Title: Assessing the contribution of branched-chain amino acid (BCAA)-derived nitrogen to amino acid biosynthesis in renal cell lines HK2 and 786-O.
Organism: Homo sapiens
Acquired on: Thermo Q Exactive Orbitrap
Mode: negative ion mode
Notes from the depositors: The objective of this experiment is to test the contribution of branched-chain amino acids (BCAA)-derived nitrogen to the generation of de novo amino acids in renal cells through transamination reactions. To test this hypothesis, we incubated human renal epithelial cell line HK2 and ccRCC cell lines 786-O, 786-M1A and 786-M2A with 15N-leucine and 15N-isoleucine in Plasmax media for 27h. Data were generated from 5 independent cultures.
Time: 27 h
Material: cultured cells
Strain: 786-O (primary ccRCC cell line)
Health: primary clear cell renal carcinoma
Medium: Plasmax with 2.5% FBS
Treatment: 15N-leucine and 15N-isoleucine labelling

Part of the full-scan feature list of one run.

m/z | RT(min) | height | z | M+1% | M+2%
223.028 | 1.42 | 2.2e5 | - | - | -
269.248 | 1.42 | 2.2e5 | - | - | -
726.543 | 1.42 | 2.1e5 | 1 | 40 | -
141.923 | 1.42 | 1.9e5 | - | - | -
323.168 | 1.42 | 1.6e5 | - | - | -
728.522 | 1.42 | 1.5e5 | - | - | -
327.163 | 1.42 | 1.4e5 | - | - | -
359.153 | 1.42 | 1.4e5 | - | - | -
307.157 | 1.42 | 1.3e5 | - | - | -
341.178 | 1.42 | 1.1e5 | - | - | -
688.490 | 1.42 | 1.1e5 | - | - | -
321.219 | 1.42 | 9.8e4 | - | - | -
698.511 | 1.42 | 9.3e4 | - | - | -
449.134 | 1.42 | 8.7e4 | - | - | -
509.286 | 1.42 | 8.7e4 | - | - | -
291.199 | 1.42 | 7.1e4 | - | - | -
323.151 | 1.42 | 6.1e4 | - | - | -
279.232 | 1.42 | 5.4e4 | - | - | -
209.085 | 1.44 | 7.4e5 | 1 | 10 | -
597.384 | 1.44 | 5.4e5 | 1 | 35 | -
716.522 | 1.44 | 4.4e5 | 1 | 40 | 11
714.506 | 1.44 | 4.4e5 | 1 | 35 | -
333.089 | 1.44 | 4.0e5 | 1 | 23 | -
269.130 | 1.44 | 3.5e5 | 1 | 19 | -
127.897 | 1.44 | 2.4e5 | - | - | -
295.136 | 1.44 | 2.3e5 | - | - | -
312.075 | 1.44 | 2.2e5 | - | - | -
281.142 | 1.44 | 2.0e5 | - | - | -
326.233 | 1.44 | 1.9e5 | - | - | -
257.175 | 1.44 | 1.9e5 | - | - | -
738.505 | 1.44 | 1.5e5 | 1 | 51 | -
671.416 | 1.44 | 1.4e5 | - | - | -
136.863 | 1.44 | 1.3e5 | - | - | -
687.410 | 1.44 | 1.2e5 | 1 | 41 | -
253.216 | 1.44 | 1.2e5 | - | - | -
166.040 | 1.44 | 1.1e5 | - | - | -
349.120 | 1.44 | 1.1e5 | - | - | -
420.144 | 1.44 | 9.9e4 | - | - | -
379.154 | 1.44 | 9.8e4 | - | - | -
223.797 | 1.44 | 9.6e4 | - | - | -
237.116 | 1.44 | 9.3e4 | - | - | -
285.206 | 1.44 | 9.2e4 | - | - | -
345.227 | 1.44 | 8.5e4 | - | - | -
301.201 | 1.44 | 8.4e4 | - | - | -
325.147 | 1.44 | 7.8e4 | - | - | -
728.556 | 1.44 | 7.5e4 | - | - | -
313.148 | 1.44 | 7.2e4 | - | - | -
225.795 | 1.44 | 7.0e4 | - | - | -
325.167 | 1.44 | 6.6e4 | - | - | -
79.956 | 1.44 | 5.3e4 | - | - | -
249.153 | 1.46 | 6.7e5 | 1 | 12 | 13
227.201 | 1.46 | 6.6e5 | 1 | 16 | -
539.342 | 1.46 | 5.8e5 | 1 | 26 | -
277.143 | 1.46 | 5.8e5 | 1 | 19 | -
132.867 | 1.46 | 4.9e5 | - | - | -
313.078 | 1.46 | 4.3e5 | 1 | 16 | -
599.357 | 1.46 | 2.5e5 | 1 | 48 | -
700.527 | 1.46 | 2.4e5 | 1 | 43 | -
241.216 | 1.46 | 1.8e5 | - | - | -
349.143 | 1.46 | 1.8e5 | - | - | -
297.242 | 1.46 | 1.7e5 | - | - | -
645.448 | 1.46 | 1.6e5 | 1 | 48 | -
653.404 | 1.46 | 1.5e5 | 1 | 50 | -
235.137 | 1.46 | 1.5e5 | - | - | -
271.227 | 1.46 | 1.3e5 | - | - | -
713.503 | 1.46 | 1.3e5 | - | - | -
239.128 | 1.46 | 1.2e5 | - | - | -
299.258 | 1.46 | 1.2e5 | - | - | -
249.077 | 1.46 | 1.2e5 | - | - | -
497.166 | 1.46 | 1.1e5 | - | - | -
284.222 | 1.46 | 9.9e4 | - | - | -
295.154 | 1.46 | 8.0e4 | - | - | -
333.052 | 1.46 | 8.0e4 | - | - | -
730.536 | 1.46 | 7.1e4 | - | - | -
298.201 | 1.46 | 6.3e4 | - | - | -
737.531 | 1.46 | 6.0e4 | - | - | -
329.233 | 1.46 | 6.0e4 | - | - | -
672.496 | 1.46 | 5.9e4 | - | - | -
447.063 | 1.46 | 5.5e4 | - | - | -
236.105 | 1.46 | 5.4e4 | - | - | -
404.149 | 1.48 | 7.1e5 | 1 | 25 | -
199.170 | 1.48 | 6.0e5 | 1 | 14 | -
481.300 | 1.48 | 5.8e5 | 1 | 22 | -
241.071 | 1.48 | 3.6e5 | 2 | 29 | -
697.474 | 1.48 | 3.1e5 | 1 | 48 | -
365.138 | 1.48 | 3.0e5 | 1 | 19 | -
639.431 | 1.48 | 2.8e5 | 1 | 39 | -
114.936 | 1.48 | 2.8e5 | - | - | -
673.479 | 1.48 | 2.8e5 | 1 | 48 | -
581.389 | 1.48 | 2.7e5 | 1 | 41 | -
134.865 | 1.48 | 2.6e5 | - | - | -
597.420 | 1.48 | 1.6e5 | 1 | 36 | -
277.181 | 1.48 | 1.6e5 | - | - | -
539.377 | 1.48 | 1.4e5 | - | - | -
423.238 | 1.48 | 1.4e5 | - | - | -
116.934 | 1.48 | 1.4e5 | - | - | -
402.133 | 1.48 | 1.3e5 | - | - | -
315.253 | 1.48 | 1.1e5 | - | - | -
195.138 | 1.48 | 7.4e4 | - | - | -
363.159 | 1.48 | 6.6e4 | - | - | -
125.900 | 1.50 | 5.4e5 | - | - | -
423.259 | 1.50 | 5.0e5 | 1 | 19 | -
699.495 | 1.50 | 2.1e5 | 1 | 58 | -
523.347 | 1.50 | 2.1e5 | 1 | 37 | -
671.464 | 1.50 | 1.9e5 | 1 | 37 | -
349.084 | 1.50 | 1.7e5 | - | - | -
655.462 | 1.50 | 1.3e5 | - | - | -
357.148 | 1.50 | 1.3e5 | - | - | -
301.216 | 1.50 | 1.2e5 | - | - | -
481.336 | 1.50 | 1.2e5 | - | - | -
313.237 | 1.50 | 9.5e4 | - | - | -
558.318 | 1.50 | 8.9e4 | - | - | -
331.139 | 1.50 | 8.9e4 | - | - | -
267.159 | 1.50 | 8.7e4 | - | - | -
372.159 | 1.50 | 8.5e4 | - | - | -
234.064 | 1.50 | 8.2e4 | - | - | -
524.297 | 1.50 | 7.9e4 | - | - | -
341.160 | 1.50 | 7.6e4 | - | - | -
221.130 | 1.50 | 5.7e4 | - | - | -
299.185 | 1.50 | 5.5e4 | - | - | -
239.059 | 1.53 | 6.8e5 | - | - | -
121.029 | 1.53 | 6.7e5 | - | - | -
343.169 | 1.53 | 5.1e5 | 1 | 29 | -
554.288 | 1.53 | 4.6e5 | 1 | 30 | -
253.144 | 1.53 | 4.3e5 | 1 | 18 | -
556.303 | 1.53 | 1.9e5 | - | - | -
530.288 | 1.53 | 1.8e5 | - | - | -
735.528 | 1.53 | 1.7e5 | 1 | 58 | -
465.304 | 1.53 | 1.6e5 | - | - | -
209.154 | 1.53 | 1.2e5 | - | - | -
616.470 | 1.53 | 1.1e5 | - | - | -
299.200 | 1.53 | 1.1e5 | - | - | -
371.170 | 1.53 | 1.0e5 | - | - | -
240.058 | 1.53 | 9.9e4 | - | - | -
285.133 | 1.53 | 9.3e4 | - | - | -
374.138 | 1.53 | 8.8e4 | - | - | -
389.181 | 1.53 | 8.7e4 | - | - | -
241.055 | 1.53 | 8.4e4 | - | - | -
373.044 | 1.53 | 8.3e4 | - | - | -
599.320 | 1.53 | 7.8e4 | - | - | -
371.243 | 1.53 | 6.4e4 | - | - | -
229.144 | 1.53 | 6.0e4 | - | - | -
324.290 | 1.53 | 5.7e4 | - | - | -
552.272 | 1.55 | 6.4e5 | 1 | 37 | -
411.238 | 1.55 | 6.0e5 | 1 | 25 | -
431.218 | 1.55 | 5.5e5 | 1 | 30 | 36
427.232 | 1.55 | 4.0e5 | 1 | 28 | -
506.287 | 1.55 | 3.7e5 | 1 | 27 | -
365.217 | 1.55 | 2.9e5 | - | - | -
307.073 | 1.55 | 2.9e5 | - | - | -
221.154 | 1.55 | 2.6e5 | - | - | -
425.217 | 1.55 | 2.4e5 | - | - | -
209.094 | 1.55 | 2.1e5 | - | - | -
409.222 | 1.55 | 1.9e5 | - | - | -
211.133 | 1.55 | 1.8e5 | - | - | -
343.139 | 1.55 | 1.5e5 | - | - | -
459.223 | 1.55 | 1.5e5 | - | - | -
421.240 | 1.55 | 1.2e5 | - | - | -
526.256 | 1.55 | 1.1e5 | - | - | -
305.175 | 1.55 | 1.1e5 | - | - | -
429.079 | 1.55 | 1.1e5 | - | - | -
207.138 | 1.55 | 1.1e5 | - | - | -
325.165 | 1.55 | 9.7e4 | - | - | -
417.225 | 1.55 | 8.9e4 | - | - | -
407.264 | 1.55 | 8.6e4 | - | - | -
235.121 | 1.55 | 8.4e4 | - | - | -
597.303 | 1.55 | 8.2e4 | - | - | -
429.212 | 1.55 | 7.9e4 | - | - | -
423.295 | 1.55 | 7.9e4 | - | - | -
270.207 | 1.55 | 7.7e4 | - | - | -
365.253 | 1.55 | 7.7e4 | - | - | -
283.154 | 1.55 | 7.4e4 | - | - | -
359.164 | 1.55 | 7.4e4 | - | - | -
415.232 | 1.55 | 6.3e4 | - | - | -
333.206 | 1.55 | 5.7e4 | - | - | -
98.813 | 1.55 | 5.5e4 | - | - | -
247.169 | 1.55 | 5.3e4 | - | - | -
135.066 | 1.57 | 7.7e5 | - | - | -
645.236 | 1.57 | 3.7e5 | 1 | 31 | 64
645.281 | 1.57 | 3.6e5 | 1 | 32 | -
443.227 | 1.57 | 3.4e5 | 1 | 21 | -
661.276 | 1.57 | 2.2e5 | - | - | -
464.313 | 1.57 | 2.2e5 | - | - | -
361.150 | 1.57 | 2.1e5 | - | - | -
633.374 | 1.57 | 1.4e5 | - | - | -
447.214 | 1.57 | 1.4e5 | - | - | -
235.133 | 1.57 | 1.3e5 | - | - | -
280.060 | 1.57 | 1.3e5 | - | - | -
462.297 | 1.57 | 1.2e5 | - | - | -
524.276 | 1.57 | 1.2e5 | - | - | -
490.228 | 1.57 | 8.7e4 | - | - | -
255.123 | 1.57 | 8.5e4 | - | - | -
252.979 | 1.57 | 6.7e4 | - | - | -
299.025 | 1.57 | 6.5e4 | - | - | -
413.217 | 1.57 | 6.3e4 | - | - | -
207.087 | 1.57 | 6.3e4 | - | - | -
474.233 | 1.59 | 5.5e5 | 1 | 24 | -
250.982 | 1.59 | 4.7e5 | - | - | -
478.292 | 1.59 | 1.9e5 | 1 | 25 | -
480.308 | 1.59 | 1.8e5 | - | - | -
